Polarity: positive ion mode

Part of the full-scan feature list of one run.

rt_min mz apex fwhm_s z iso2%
15.53 144.983 5.5e1 21 - -
15.53 534.467 5.2e1 27 - -
15.53 582.550 4.9e1 7 - -
15.53 496.458 4.1e1 8 - -
15.53 337.260 3.7e1 9 - -
15.53 674.596 3.3e1 7 - -
15.53 598.563 2.9e1 4 - -
15.53 541.160 2.5e1 7 - -
15.53 637.605 2.4e1 7 - -
15.54 632.566 6.2e1 12 - -
15.54 638.608 4.2e1 3 1 -
15.54 591.523 3.5e1 4 - -
15.54 453.762 2.3e1 5 - -
15.54 472.230 1.8e1 5 - -
15.55 540.511 5.8e1 3 - -
15.55 602.520 4.3e1 7 - -
15.55 630.532 4.3e1 4 - -
15.55 616.523 3.8e1 6 - -
15.55 537.479 3.2e1 7 - -
15.55 587.488 2.0e1 6 - -
15.55 273.152 1.8e1 4 - -
15.56 560.476 5.2e1 14 - -
15.56 555.537 2.8e1 5 - -
15.56 515.317 2.4e1 4 - -
15.56 492.418 1.9e1 5 - -
15.57 182.960 5.2e1 6 - -
15.57 520.445 3.3e1 7 - -
15.58 552.508 7.6e1 18 - -
15.58 536.478 6.8e1 12 - -
15.58 565.506 4.1e1 6 - -
15.58 575.499 2.7e1 7 - -
15.58 618.554 5.6e1 12 - -
15.58 652.617 4.1e1 4 - -
15.58 546.458 4.1e1 3 - -
15.58 597.565 3.3e1 5 - -
15.58 656.559 2.6e1 7 - -
15.58 603.539 2.3e1 4 - -
15.58 474.280 1.9e1 3 - -
15.58 470.445 1.9e1 4 - -
15.59 636.585 5.0e1 13 - -
15.59 383.240 5.0e1 4 - -
15.59 658.570 3.7e1 21 - -
15.59 529.203 2.6e1 8 - -
15.59 704.650 2.4e1 3 - -
15.59 181.122 2.0e1 6 - -
15.60 524.478 6.7e1 12 - -
15.60 634.570 6.0e1 6 - -
15.60 313.255 5.1e1 7 - -
15.60 471.221 5.0e1 6 - -
15.60 553.513 3.6e1 5 - -
15.60 567.523 3.4e1 2 - -
15.60 558.458 2.7e1 6 - -
15.60 245.872 2.4e1 3 - -
15.60 467.251 2.2e1 8 - -
15.61 574.494 5.0e1 4 - -
15.61 676.610 4.3e1 4 - -
15.61 508.452 4.0e1 15 - -
15.61 616.355 3.8e1 5 - -
15.61 649.353 3.1e1 6 - -
15.61 555.522 2.8e1 4 - -
15.61 603.374 2.4e1 3 - -
15.61 665.353 2.1e1 4 - -
15.61 650.368 1.6e1 6 - -
15.62 616.538 5.8e1 8 - -
15.62 636.601 5.7e1 6 - -
15.62 522.469 5.5e1 5 - -
15.62 632.569 5.3e1 3 - -
15.62 602.508 5.1e1 5 - -
15.62 650.619 4.8e1 4 - -
15.62 145.956 4.3e1 7 - -
15.62 539.492 3.5e1 4 - -
15.62 535.455 2.1e1 5 - -
15.62 138.979 2.0e1 5 - -
15.62 468.421 1.8e1 3 - -
15.63 628.530 3.5e1 7 - -
15.63 541.515 2.9e1 8 - -
15.63 518.442 2.1e1 6 - -
15.63 714.611 2.1e1 4 - -
15.63 669.566 1.7e1 6 - -
15.63 671.569 1.7e1 4 - -
15.64 141.986 5.9e1 2 - -
15.64 646.575 4.8e1 12 1 -
15.64 674.616 3.6e1 5 - -
15.64 603.524 3.3e1 3 - -
15.64 597.560 2.6e1 3 - -
15.64 700.627 2.4e1 11 - -
15.64 631.540 2.4e1 4 - -
15.64 629.515 1.9e1 3 - -
15.64 113.966 1.9e1 7 - -
15.64 497.466 1.8e1 5 - -
15.64 610.571 4.7e1 9 - -
15.64 660.591 4.3e1 9 - -
15.64 607.554 3.7e1 8 - -
15.64 657.547 2.3e1 7 - -
15.65 578.527 7.3e1 11 1 -
15.65 522.466 5.9e1 7 - -
15.65 551.502 4.5e1 15 - -
15.65 586.488 4.4e1 7 - -
15.65 672.583 3.8e1 11 - -
15.65 605.531 3.5e1 3 - -
15.65 623.571 3.4e1 7 - -
15.65 492.420 2.2e1 4 - -
15.66 644.564 5.7e1 8 - -
15.66 112.521 5.6e1 17 - -
15.66 582.550 5.2e1 6 - -
15.66 182.964 5.0e1 5 - -
15.66 600.516 3.8e1 5 - -
15.66 115.969 3.5e1 5 - -
15.66 525.483 3.4e1 9 - -
15.66 563.495 3.1e1 5 - -
15.66 383.247 2.8e1 6 - -
15.66 651.612 2.6e1 5 - -
15.67 622.581 7.0e1 15 - -
15.67 608.560 6.8e1 11 - -
15.67 636.587 6.2e1 4 - -
15.67 573.366 4.3e1 5 - -
15.67 662.604 4.3e1 6 - -
15.67 528.500 2.8e1 7 - -
15.67 670.597 2.5e1 7 - -
15.67 556.521 2.0e1 4 - -
15.68 531.365 6.4e1 5 - -
15.68 496.457 3.5e1 6 - -
15.68 932.544 3.5e1 4 1 -
15.68 523.464 3.2e1 7 - -
15.68 482.443 3.1e1 15 - -
15.68 165.986 2.9e1 6 - -
15.68 484.454 2.9e1 18 - -
15.68 730.653 1.8e1 7 - -
15.68 273.154 1.8e1 4 - -
15.68 138.983 1.7e1 4 - -
15.69 590.521 6.8e1 15 - -
15.69 141.983 6.6e1 16 - -
15.69 602.521 5.8e1 3 - -
15.69 508.442 4.7e1 7 - -
15.69 678.629 3.6e1 8 - -
15.69 509.462 1.7e1 5 - -
15.69 158.965 1.6e1 4 - -
15.69 338.327 5.0e1 12 - -
15.69 664.620 4.2e1 8 - -
15.69 313.260 3.2e1 5 - -
15.69 663.607 2.7e1 11 - -
15.69 631.552 2.7e1 5 - -
15.69 535.467 2.4e1 6 - -
15.69 110.021 1.8e1 10 - -
15.69 557.523 1.7e1 5 - -
15.70 526.491 5.1e1 4 - -
15.70 510.470 4.9e1 11 - -
15.70 676.616 4.1e1 7 - -
15.70 598.573 3.1e1 4 - -
15.70 694.646 2.1e1 3 - -
15.70 640.626 1.7e1 3 - -
15.71 594.547 7.5e1 8 - -
15.71 634.571 6.0e1 4 - -
15.71 140.999 5.3e1 3 - -
15.71 656.551 3.5e1 9 - -
15.71 609.573 3.3e1 6 - -
15.71 427.265 2.0e1 6 - -
15.71 689.632 1.9e1 4 - -
15.71 839.407 1.7e1 4 - -
15.72 524.485 6.4e1 6 - -
15.72 610.583 5.2e1 5 - -
15.72 506.435 3.3e1 3 - -
15.72 654.535 2.3e1 3 - -
15.72 659.569 2.1e1 3 - -
15.72 480.418 1.9e1 5 - -
15.73 607.564 3.7e1 6 - -
15.73 529.336 3.7e1 6 - -
15.73 600.502 3.5e1 4 - -
15.73 496.444 3.4e1 7 - -
15.73 710.624 2.6e1 6 - -
15.73 229.132 1.9e1 5 - -
15.73 182.187 1.6e1 5 - -
15.74 540.511 6.8e1 14 - -
15.74 623.591 4.6e1 2 - -
15.74 142.990 3.6e1 21 - -
15.74 615.511 3.0e1 6 - -
15.74 115.969 2.4e1 4 - -
15.74 675.604 2.3e1 4 - -
15.74 716.626 2.0e1 6 - -
15.75 536.479 6.7e1 32 - -
15.75 660.580 4.9e1 4 - -
15.75 526.498 4.7e1 3 - -
15.75 510.460 4.7e1 4 - -
15.75 782.502 4.4e1 15 1 -
15.75 638.616 4.2e1 4 - -
15.75 223.987 3.0e1 7 - -
15.75 101.514 2.0e1 10 - -
15.75 102.132 1.7e1 15 - -
15.75 114.020 1.5e1 4 - -
15.75 606.548 8.0e1 8 - -
15.75 538.496 7.8e1 21 1 -
15.75 507.239 6.5e1 3 - -
15.75 365.251 5.0e1 3 - -
15.75 553.511 4.7e1 5 - -
15.75 560.479 4.6e1 6 - -
15.75 186.976 3.6e1 13 - -
15.75 688.625 3.6e1 3 - -
15.75 686.603 3.5e1 11 - -
15.75 718.642 2.3e1 8 - -
15.75 932.540 2.2e1 4 - -
